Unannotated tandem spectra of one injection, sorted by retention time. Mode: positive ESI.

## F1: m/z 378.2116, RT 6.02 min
Mass;rel. int.
83.018;78
93.119;79
97.084;372
99.045;515
101.097;167
109.120;103
111.109;242
113.088;446
115.066;685
121.147;77
123.033;223
125.124;76
137.129;200
141.038;348
142.172;86
143.141;85
157.062;510
176.194;67
181.143;81
231.228;108
248.143;351
262.233;82
264.313;91
266.281;71
318.214;120
319.180;104
320.211;160
321.147;419
322.221;999
327.322;89
331.242;74
332.302;90
342.392;75
343.219;121
360.295;794
361.253;623

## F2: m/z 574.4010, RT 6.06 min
Mass;rel. int.
153.140;75
169.115;113
237.215;71
241.057;80
255.286;94
279.311;77
288.224;89
313.255;95
321.318;84
327.259;91
330.139;75
369.414;101
383.281;77
401.129;221
444.258;92
445.441;112
466.731;95
472.752;141
474.375;87
479.343;79
481.063;999
481.903;121
487.496;281
497.203;367
499.464;125
500.536;130
510.814;156
514.299;102
515.467;156
521.351;162
529.395;81
539.259;795
555.512;430
556.505;933
557.469;907
564.943;150

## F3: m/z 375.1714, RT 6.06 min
Mass;rel. int.
263.047;467
319.109;999
375.172;615

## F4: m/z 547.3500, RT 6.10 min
Mass;rel. int.
133.099;47
207.930;40
277.212;48
285.185;53
297.141;43
313.309;61
343.339;40
361.359;87
363.418;70
369.211;54
374.083;43
377.184;52
378.352;38
387.229;43
403.211;55
417.345;201
445.409;50
447.295;53
449.221;39
452.380;51
459.299;106
470.966;51
484.395;61
485.441;74
487.394;472
488.327;180
498.031;42
501.393;46
503.482;77
512.312;63
516.544;64
528.634;264
529.479;999
530.336;373
530.959;40
538.065;68

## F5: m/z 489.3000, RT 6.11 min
Mass;rel. int.
360.296;12
376.212;19
377.178;26
431.350;11
432.313;98
433.262;323
471.384;151
472.348;999
473.030;27

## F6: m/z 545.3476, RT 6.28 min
Mass;rel. int.
99.044;46
123.041;72
123.080;46
179.106;35
181.085;56
184.073;999
185.077;202
197.078;38
209.078;45
300.203;35
325.706;35
345.131;36
440.482;29

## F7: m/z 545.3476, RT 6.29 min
Mass;rel. int.
123.044;36
184.057;307
185.159;43
239.220;32
255.214;41
269.174;34
283.198;49
341.167;38
345.259;40
353.269;32
355.279;65
357.175;45
372.429;48
401.361;36
413.186;57
415.351;145
429.358;51
445.390;48
446.914;55
457.344;56
459.462;33
467.486;38
469.439;54
471.319;60
482.489;39
483.499;33
485.303;143
487.438;145
499.449;44
501.400;54
509.451;102
510.437;140
513.347;34
526.439;262
527.395;999
528.335;313

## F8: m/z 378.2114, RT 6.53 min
Mass;rel. int.
85.084;98
95.124;133
97.130;399
109.093;116
111.124;187
113.104;371
115.094;372
123.162;340
125.127;90
127.162;116
137.168;136
139.185;146
141.056;278
142.174;69
143.101;71
151.050;87
155.110;69
157.164;450
159.033;68
171.089;116
180.998;72
195.147;69
209.191;74
231.181;125
248.132;381
318.371;154
319.276;72
327.299;72
334.286;83
336.240;86
342.299;159
343.325;245
346.187;69
359.362;246
360.325;999
361.184;774

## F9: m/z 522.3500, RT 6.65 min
Mass;rel. int.
104.107;33
125.000;11
184.073;999
185.077;406
186.078;287
503.505;10
504.336;38
522.349;21

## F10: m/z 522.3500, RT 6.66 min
Mass;rel. int.
124.959;13
184.047;785
185.066;315
186.060;205
463.327;13
502.395;39
503.447;256
504.371;999

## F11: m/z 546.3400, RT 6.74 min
Mass;rel. int.
104.107;437
105.110;112
125.000;15
167.980;11
184.073;999
185.077;312
186.077;150
258.110;14
485.202;12
527.332;94
528.334;104
546.344;278

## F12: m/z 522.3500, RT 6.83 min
Mass;rel. int.
104.107;370
105.110;121
106.111;16
125.000;18
184.073;999
185.077;343
186.078;221
258.110;11
338.277;14
339.279;20
503.332;18
504.335;92
522.345;144

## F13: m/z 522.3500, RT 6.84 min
Mass;rel. int.
184.077;380
185.068;135
186.127;60
502.431;39
503.380;988
504.350;999

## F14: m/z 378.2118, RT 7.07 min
Mass;rel. int.
85.024;120
95.105;113
97.036;334
99.003;363
101.078;159
109.091;58
111.119;204
113.076;415
115.038;311
123.118;241
125.039;82
131.147;78
137.099;72
139.122;153
141.090;241
142.100;66
149.065;75
155.182;75
157.066;215
159.107;73
173.078;59
195.027;128
220.188;58
229.217;60
231.102;93
248.113;277
304.224;62
316.686;62
318.227;208
332.241;63
333.305;70
334.178;66
343.199;112
359.284;293
360.237;999
361.183;810

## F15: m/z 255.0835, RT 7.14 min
Mass;rel. int.
108.897;27
111.131;22
119.117;12
121.134;18
123.066;69
125.122;28
126.095;17
127.120;14
137.153;55
139.046;57
149.172;25
151.135;18
153.184;38
159.117;20
166.130;13
167.134;92
169.172;28
171.175;19
177.137;28
179.141;23
181.230;54
183.126;19
185.079;11
191.176;51
195.099;537
199.143;39
201.164;13
209.088;250
210.235;13
211.244;20
213.096;198
218.067;16
219.159;257
227.127;55
236.278;119
237.130;999

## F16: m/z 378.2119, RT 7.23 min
Mass;rel. int.
85.059;160
97.110;337
99.112;500
101.053;247
109.063;106
111.086;272
113.116;275
115.108;468
117.109;62
123.029;267
125.164;85
131.151;79
139.127;74
141.024;239
142.104;167
151.055;72
155.123;148
157.139;357
159.090;86
171.148;71
195.223;81
248.206;320
264.273;64
289.315;63
290.219;80
311.223;62
318.310;219
321.307;64
332.256;103
334.278;84
341.313;75
342.273;98
343.224;199
359.220;181
360.213;999
361.284;825

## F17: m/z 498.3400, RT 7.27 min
Mass;rel. int.
104.107;34
168.843;10
184.073;999
185.077;424
186.078;313
242.886;10
480.336;17
498.333;49

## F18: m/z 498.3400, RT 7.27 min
Mass;rel. int.
125.031;18
184.064;940
185.055;388
186.053;185
439.309;16
478.376;41
479.375;734
480.374;999

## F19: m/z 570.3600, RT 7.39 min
Mass;rel. int.
184.076;57
257.211;32
301.229;50
309.232;11
371.218;45
385.305;12
477.380;14
493.374;10
495.418;27
509.494;13
510.321;40
511.319;15
533.945;10
535.459;69
552.406;440
553.459;999
561.630;16

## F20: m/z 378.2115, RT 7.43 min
Mass;rel. int.
99.103;318
109.085;64
111.142;151
113.150;199
115.066;270
117.088;42
121.067;108
125.137;77
133.163;54
137.047;68
141.153;130
142.143;71
151.165;57
155.181;120
157.136;223
171.145;47
175.196;43
195.067;131
205.244;52
227.271;37
231.190;90
248.285;149
289.325;39
290.116;54
311.120;40
315.285;54
318.009;204
319.218;88
322.268;66
334.277;40
336.291;55
342.285;41
343.357;192
359.398;124
360.331;999
361.181;768

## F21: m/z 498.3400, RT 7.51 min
Mass;rel. int.
104.107;388
105.110;115
106.110;11
125.000;11
184.073;999
185.077;330
186.077;192
258.110;12
314.278;15
315.279;17
479.332;46
480.335;75
498.346;164

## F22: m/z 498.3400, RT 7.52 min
Mass;rel. int.
104.120;55
105.129;20
184.117;225
185.092;67
479.363;999
480.294;158

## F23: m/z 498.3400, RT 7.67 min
Mass;rel. int.
104.107;439
105.110;150
106.111;15
184.073;999
185.077;351
186.078;267
258.110;14
259.111;13
314.275;18
315.283;11
323.941;11
390.463;10
479.328;12
480.334;114
498.345;242

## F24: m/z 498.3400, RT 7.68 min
Mass;rel. int.
184.118;334
185.104;128
186.106;56
478.500;46
479.434;945
480.437;999

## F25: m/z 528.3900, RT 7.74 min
Mass;rel. int.
104.107;426
184.073;999
258.110;21
345.327;22
510.382;125
528.393;504

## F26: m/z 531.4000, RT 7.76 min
Mass;rel. int.
104.107;425
105.110;120
106.110;14
125.000;13
184.073;999
185.077;350
186.078;223
258.111;10
348.339;22
512.391;42
513.394;83
531.404;186

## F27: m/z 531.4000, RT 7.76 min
Mass;rel. int.
184.072;314
185.072;112
186.092;49
511.676;57
512.471;999
513.422;835

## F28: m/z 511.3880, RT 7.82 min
Mass;rel. int.
184.139;70
451.426;73
452.373;999
493.362;71

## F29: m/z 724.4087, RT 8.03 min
Mass;rel. int.
309.309;136
334.306;118
364.065;108
423.393;193
447.480;135
449.325;118
461.347;178
463.274;129
464.188;129
471.380;153
477.379;187
534.343;141
535.352;115
536.398;117
537.421;124
552.830;161
577.623;203
592.568;145
593.411;148
594.449;420
633.660;151
635.506;180
636.673;169
637.433;151
662.600;299
663.401;311
664.505;293
665.507;326
679.644;153
680.557;156
689.617;317
705.656;263
706.601;999
707.496;738
712.960;151
716.068;433

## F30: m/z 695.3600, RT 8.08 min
Mass;rel. int.
184.061;516
211.118;121
305.118;110
307.816;110
309.196;140
320.327;204
335.327;119
365.216;135
391.202;121
451.493;321
452.548;118
453.335;112
465.428;170
507.152;165
509.346;113
523.322;144
563.476;123
565.318;161
565.930;115
577.396;107
579.447;195
581.509;128
595.324;113
607.410;169
619.744;109
621.470;381
634.715;159
635.435;282
637.441;429
649.624;220
651.408;114
662.707;109
663.527;193
677.330;999
678.492;445
686.949;184

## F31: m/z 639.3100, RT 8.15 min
Mass;rel. int.
359.202;16
509.298;18
526.288;15
527.215;28
579.390;16
581.415;34
582.367;257
583.311;999
583.984;30
621.336;36

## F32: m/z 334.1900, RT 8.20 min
Mass;rel. int.
97.034;339
99.068;153
109.079;164
111.096;162
113.103;259
115.062;173
123.083;145
125.078;53
137.125;47
139.096;51
141.149;69
149.097;142
157.026;206
167.102;113
169.150;276
171.100;253
178.199;55
187.117;100
201.208;43
204.180;86
215.104;271
223.216;43
225.144;53
246.288;52
257.210;46
267.148;42
271.230;49
274.174;163
276.106;117
288.313;45
290.234;70
298.195;43
299.209;138
306.345;97
316.233;808
317.249;999

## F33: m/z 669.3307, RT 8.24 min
Mass;rel. int.
175.016;14
181.026;196
189.031;37
227.047;37
231.078;11
239.047;12
241.062;18
245.094;81
257.057;15
283.110;125
295.109;13
297.125;18
313.120;308
327.135;17
339.172;27
353.188;28
369.182;999
383.198;36
501.144;45
557.207;519
613.269;821
669.331;317

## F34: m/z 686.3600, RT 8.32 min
Mass;rel. int.
243.212;23
295.318;26
309.204;29
368.292;22
371.282;23
383.207;26
399.242;26
415.766;24
429.181;29
430.299;31
431.106;48
441.233;23
456.358;22
468.272;103
472.349;28
544.470;26
554.459;36
556.397;74
571.489;47
581.453;27
592.620;30
598.505;43
601.247;26
609.496;40
610.492;32
612.495;33
625.497;39
626.465;80
627.480;140
628.457;47
650.563;37
651.588;137
667.578;57
668.516;188
669.515;999
677.737;34

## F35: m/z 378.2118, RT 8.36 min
Mass;rel. int.
115.148;182
121.134;28
125.080;36
128.136;23
131.165;23
133.102;23
137.084;26
139.174;41
141.111;104
142.124;55
151.137;55
157.032;166
167.143;22
171.154;34
195.218;33
231.246;31
248.116;131
249.215;24
287.124;24
289.323;33
293.147;31
301.194;22
311.370;27
315.254;39
316.207;24
319.241;999
320.256;51
327.299;25
332.352;34
333.404;55
336.257;65
337.336;29
343.272;78
359.335;62
360.319;365
361.317;246

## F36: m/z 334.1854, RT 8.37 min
Mass;rel. int.
85.111;72
97.099;393
101.122;341
109.088;198
111.118;128
113.102;371
115.069;362
123.156;214
125.109;69
128.994;73
137.140;59
139.080;64
141.069;142
149.160;231
155.099;83
157.119;357
167.074;210
169.118;188
171.133;313
177.132;70
189.181;83
204.157;114
215.034;200
220.202;76
243.072;77
256.226;110
257.303;62
271.241;73
274.209;248
276.208;62
288.180;98
298.326;102
299.179;208
315.362;58
316.245;754
317.155;999

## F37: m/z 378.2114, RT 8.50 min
Mass;rel. int.
81.114;66
85.104;63
95.122;94
97.087;224
99.057;385
101.092;166
109.134;84
111.144;157
113.120;252
115.080;354
139.146;61
141.110;124
142.155;159
151.132;83
155.191;133
157.185;214
167.089;57
169.193;63
193.172;63
195.184;138
196.144;84
248.119;281
260.113;60
264.128;53
271.257;98
290.329;109
311.300;90
318.178;252
319.140;358
333.361;115
336.156;60
342.196;98
343.180;154
360.222;999
361.160;693
363.224;57

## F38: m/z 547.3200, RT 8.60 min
Mass;rel. int.
211.092;27
305.181;32
307.273;26
341.288;30
343.203;29
387.312;28
405.378;37
415.360;32
417.339;141
429.268;35
431.366;31
433.373;56
435.386;26
445.353;36
447.419;50
459.340;75
465.319;29
473.351;52
485.390;43
486.895;65
487.533;134
488.383;30
489.317;81
493.392;42
501.514;35
503.287;47
510.581;27
511.435;163
512.373;73
515.340;30
528.601;226
529.471;999
530.438;258
536.422;28
538.247;49
539.168;44

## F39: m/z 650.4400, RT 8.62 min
Mass;rel. int.
169.082;16
184.068;999
227.218;15
271.162;18
283.348;14
307.366;15
327.206;15
381.348;16
406.283;14
408.170;15
462.361;14
476.279;13
482.190;15
520.400;64
530.494;25
534.287;17
538.138;15
546.518;18
556.376;13
562.427;28
574.523;22
576.382;28
588.797;17
590.462;73
591.401;30
592.478;50
593.585;16
604.531;23
606.421;25
614.590;20
615.433;73
618.453;17
632.496;165
633.515;160
641.723;49
650.433;425

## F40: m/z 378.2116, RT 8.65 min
Mass;rel. int.
85.094;183
95.107;173
97.093;483
99.063;675
109.123;98
111.083;239
113.047;479
115.154;458
123.121;281
125.125;164
141.161;380
155.113;119
157.101;382
159.195;93
165.198;80
171.065;157
178.213;89
181.045;90
195.182;200
248.123;477
251.016;83
266.311;113
301.252;73
315.248;124
318.229;138
319.315;189
332.295;140
335.385;86
336.415;77
343.302;172
350.282;107
354.952;72
359.429;203
360.254;956
361.169;999
361.794;74

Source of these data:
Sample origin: Homo sapiens
Instrument: LTQ Velos ETD
Run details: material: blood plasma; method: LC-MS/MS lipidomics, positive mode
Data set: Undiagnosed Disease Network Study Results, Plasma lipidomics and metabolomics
